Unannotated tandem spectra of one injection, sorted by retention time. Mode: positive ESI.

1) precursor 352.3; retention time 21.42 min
59.8: 76, 81.5: 360, 81.6: 999, 83.6: 139, 91.5: 364, 94.5: 274, 95.5: 78, 101.4: 78, 108.4: 112, 111.4: 86, 120.2: 101, 150.1: 168, 157.0: 126, 158.9: 99, 165.1: 109, 193.9: 599, 209.9: 143, 226.7: 122

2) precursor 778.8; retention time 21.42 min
63.7: 53, 91.5: 674, 157.0: 88, 158.9: 232, 183.0: 63, 193.9: 70, 194.8: 334, 224.7: 75, 226.7: 999, 293.7: 63, 294.8: 55, 361.1: 85, 363.1: 175, 431.7: 79, 433.7: 55, 500.6: 102, 768.4: 55, 776.6: 61

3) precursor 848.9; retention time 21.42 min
91.5: 999, 157.0: 568, 158.9: 291, 163.0: 99, 216.7: 99, 221.8: 124, 224.7: 145, 226.7: 670, 258.8: 117, 292.7: 317, 294.8: 203, 363.1: 309, 419.5: 109, 429.7: 221, 431.7: 302, 431.7: 215, 500.6: 175, 828.4: 152

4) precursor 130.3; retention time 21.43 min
46.9: 104, 47.9: 48, 57.8: 114, 59.8: 75, 63.7: 53, 85.6: 55, 86.6: 55, 88.6: 999, 104.4: 49, 130.3: 52, 130.3: 773

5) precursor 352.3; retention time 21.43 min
69.7: 80, 81.5: 254, 81.6: 999, 87.5: 80, 88.6: 98, 91.5: 248, 94.5: 189, 97.5: 87, 101.4: 78, 122.3: 209, 150.1: 201, 157.0: 109, 159.0: 129, 165.1: 141, 173.0: 107, 193.9: 617, 194.9: 111, 209.9: 147

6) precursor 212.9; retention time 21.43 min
93.5: 44, 99.5: 49, 102.4: 26, 108.4: 39, 117.3: 29, 127.2: 32, 144.2: 131, 154.1: 32, 155.1: 29, 168.0: 60, 169.0: 402, 170.0: 295, 171.0: 90, 171.6: 25, 197.9: 321, 198.9: 50, 212.7: 24, 212.9: 999

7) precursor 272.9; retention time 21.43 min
83.6: 61, 119.2: 55, 146.1: 215, 147.1: 90, 157.0: 109, 159.1: 173, 160.1: 67, 171.0: 103, 176.9: 109, 187.9: 180, 212.8: 64, 272.9: 999, 273.0: 148

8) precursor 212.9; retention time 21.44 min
102.4: 32, 104.4: 34, 118.3: 49, 122.3: 41, 128.2: 25, 144.1: 52, 152.1: 24, 155.1: 131, 169.0: 390, 170.0: 289, 171.0: 36, 174.0: 36, 186.0: 29, 197.9: 443, 198.9: 41, 212.9: 999, 212.9: 23, 212.9: 28

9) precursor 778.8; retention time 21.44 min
86.6: 74, 91.5: 999, 133.2: 70, 157.0: 127, 158.9: 327, 180.9: 70, 194.8: 234, 194.8: 76, 197.8: 80, 224.7: 129, 226.7: 691, 363.1: 345, 385.7: 80, 431.7: 238, 500.6: 171, 528.0: 86, 778.4: 90, 779.0: 90

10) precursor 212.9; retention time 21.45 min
78.6: 46, 90.5: 70, 91.5: 42, 94.8: 31, 95.5: 61, 143.1: 40, 143.2: 36, 144.1: 63, 144.2: 111, 145.2: 79, 156.1: 38, 169.0: 659, 170.0: 203, 197.9: 314, 198.9: 80, 212.9: 999, 212.9: 29

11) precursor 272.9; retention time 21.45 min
120.3: 124, 130.2: 60, 146.1: 298, 148.1: 85, 158.1: 103, 159.1: 117, 159.1: 85, 175.0: 81, 187.9: 92, 272.9: 999, 273.0: 145

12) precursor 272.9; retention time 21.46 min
69.7: 102, 81.5: 265, 115.0: 56, 119.3: 124, 124.8: 52, 130.2: 269, 146.1: 242, 147.1: 111, 159.1: 144, 172.0: 164, 175.0: 82, 180.0: 160, 223.8: 124, 272.9: 999, 273.0: 102

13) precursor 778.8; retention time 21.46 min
91.5: 503, 97.5: 80, 101.3: 78, 157.0: 299, 159.0: 200, 164.9: 71, 178.9: 104, 194.8: 581, 211.9: 68, 224.7: 119, 226.7: 999, 292.7: 163, 363.1: 195, 395.7: 68, 520.3: 80, 581.6: 70, 778.5: 71, 778.7: 68

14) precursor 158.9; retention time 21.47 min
65.7: 424, 91.5: 999, 115.3: 142, 119.3: 91, 129.2: 46

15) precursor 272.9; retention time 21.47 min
104.4: 102, 111.4: 134, 119.3: 64, 120.3: 110, 124.3: 174, 130.2: 123, 143.2: 51, 145.1: 99, 146.1: 67, 147.1: 70, 159.1: 244, 160.1: 96, 162.0: 83, 175.0: 166, 187.9: 59, 229.9: 83, 272.9: 999, 273.0: 91

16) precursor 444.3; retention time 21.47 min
81.5: 69, 107.4: 51, 157.0: 87, 170.9: 61, 170.9: 83, 172.8: 131, 174.9: 61, 238.7: 51, 241.9: 40, 331.1: 77, 398.6: 55, 399.6: 67, 402.2: 81, 402.8: 95, 444.2: 59, 444.2: 77, 444.3: 999

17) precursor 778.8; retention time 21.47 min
67.7: 59, 91.5: 569, 95.5: 60, 135.1: 77, 157.0: 152, 159.0: 267, 193.9: 82, 194.8: 101, 224.7: 98, 226.7: 999, 242.7: 82, 292.7: 193, 294.8: 139, 363.1: 196, 431.7: 71, 578.6: 86, 603.0: 62, 744.1: 60

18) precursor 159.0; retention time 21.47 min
55.8: 106, 65.7: 166, 91.5: 999, 131.2: 104, 132.2: 78, 159.1: 104

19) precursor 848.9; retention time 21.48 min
73.7: 80, 91.5: 999, 148.0: 82, 157.0: 320, 158.9: 457, 162.0: 137, 162.9: 197, 174.8: 89, 189.9: 103, 226.7: 938, 230.8: 82, 292.7: 188, 294.8: 149, 363.1: 460, 431.7: 499, 500.6: 85, 525.4: 91, 559.5: 89

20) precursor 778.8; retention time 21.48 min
55.8: 116, 67.7: 56, 91.5: 614, 157.0: 265, 158.9: 83, 158.9: 118, 179.9: 83, 194.8: 282, 226.7: 999, 227.7: 54, 267.0: 50, 292.7: 245, 294.8: 78, 361.1: 114, 363.1: 272, 639.2: 65, 778.6: 72, 778.7: 60

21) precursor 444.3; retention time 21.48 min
81.5: 47, 120.3: 117, 150.1: 40, 170.9: 53, 172.0: 37, 172.8: 40, 224.7: 37, 235.8: 35, 259.9: 35, 261.9: 56, 273.9: 49, 342.3: 40, 345.2: 44, 444.2: 47, 444.2: 31, 444.3: 999, 444.3: 70, 444.4: 47

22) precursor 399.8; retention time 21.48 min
60.8: 57, 69.8: 55, 77.6: 62, 81.6: 170, 95.5: 58, 109.4: 47, 150.1: 50, 157.0: 87, 159.0: 113, 160.9: 55, 173.0: 70, 174.0: 48, 202.0: 72, 249.8: 85, 310.0: 52, 399.7: 47, 399.7: 73, 399.8: 999

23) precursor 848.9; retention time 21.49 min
83.5: 79, 90.9: 65, 91.5: 673, 157.0: 226, 158.0: 81, 158.9: 236, 164.9: 91, 226.7: 999, 226.8: 88, 292.7: 103, 294.8: 93, 300.7: 69, 361.1: 71, 363.1: 236, 429.7: 110, 431.7: 229, 498.6: 91, 569.8: 112

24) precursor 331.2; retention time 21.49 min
104.4: 85, 132.2: 107, 134.2: 115, 157.1: 211, 159.1: 104, 171.0: 92, 184.0: 111, 230.9: 52, 288.9: 122, 301.0: 89, 315.1: 115, 316.1: 133, 331.2: 999

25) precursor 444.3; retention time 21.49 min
81.5: 51, 99.5: 59, 107.3: 60, 149.2: 35, 170.9: 31, 172.8: 164, 206.9: 55, 299.0: 47, 311.9: 35, 315.1: 39, 329.2: 29, 347.3: 47, 428.1: 74, 434.7: 64, 444.2: 49, 444.3: 999, 444.4: 41

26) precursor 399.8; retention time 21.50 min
59.8: 73, 81.5: 52, 81.6: 166, 91.5: 59, 94.5: 58, 101.5: 55, 130.2: 78, 136.2: 50, 137.1: 58, 165.1: 52, 188.9: 67, 191.9: 41, 210.9: 41, 221.9: 52, 268.4: 65, 296.1: 44, 312.2: 41, 399.8: 999

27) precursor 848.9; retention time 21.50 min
91.5: 545, 107.3: 103, 157.0: 545, 158.9: 191, 164.9: 83, 220.8: 137, 226.7: 999, 240.7: 92, 292.7: 254, 298.9: 83, 361.1: 94, 363.1: 500, 429.7: 112, 431.7: 204, 432.7: 115, 569.8: 94, 846.6: 112, 846.8: 132

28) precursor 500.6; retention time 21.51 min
67.7: 59, 91.5: 999, 97.4: 41, 101.5: 97, 157.0: 74, 159.0: 698, 224.7: 52, 226.7: 976, 226.9: 49, 273.0: 45, 292.7: 81, 454.4: 45

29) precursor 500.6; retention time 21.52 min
59.8: 102, 69.7: 58, 91.5: 983, 103.4: 43, 122.3: 45, 158.9: 999, 224.7: 80, 226.7: 972, 227.7: 40, 240.8: 40, 292.7: 40, 329.1: 40, 362.4: 58, 480.9: 53, 499.0: 48, 499.1: 46

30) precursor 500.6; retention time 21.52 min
91.5: 999, 92.5: 65, 101.5: 56, 157.0: 106, 159.0: 855, 226.7: 995

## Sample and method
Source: Pseudomonas aeruginosa
Acquired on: timsTOF Pro
Preparation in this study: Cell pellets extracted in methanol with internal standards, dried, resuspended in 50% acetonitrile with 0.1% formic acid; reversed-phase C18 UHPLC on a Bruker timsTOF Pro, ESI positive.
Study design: Clinical Pseudomonas aeruginosa isolates were grown in LB medium under standard conditions and their cell-pellet metabolomes profiled by untargeted LC-MS. Strains were grouped by virulence (Galleria mellonella model) and biofilm phenotype to find metabolites that distinguish virulent from avirulent strains.
Material: bacterial cell pellet
Medium: LB medium
Method: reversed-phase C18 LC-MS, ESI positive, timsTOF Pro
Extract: methanol
Strain: isolate MHH16050
Time: grown to OD600 about 2
Data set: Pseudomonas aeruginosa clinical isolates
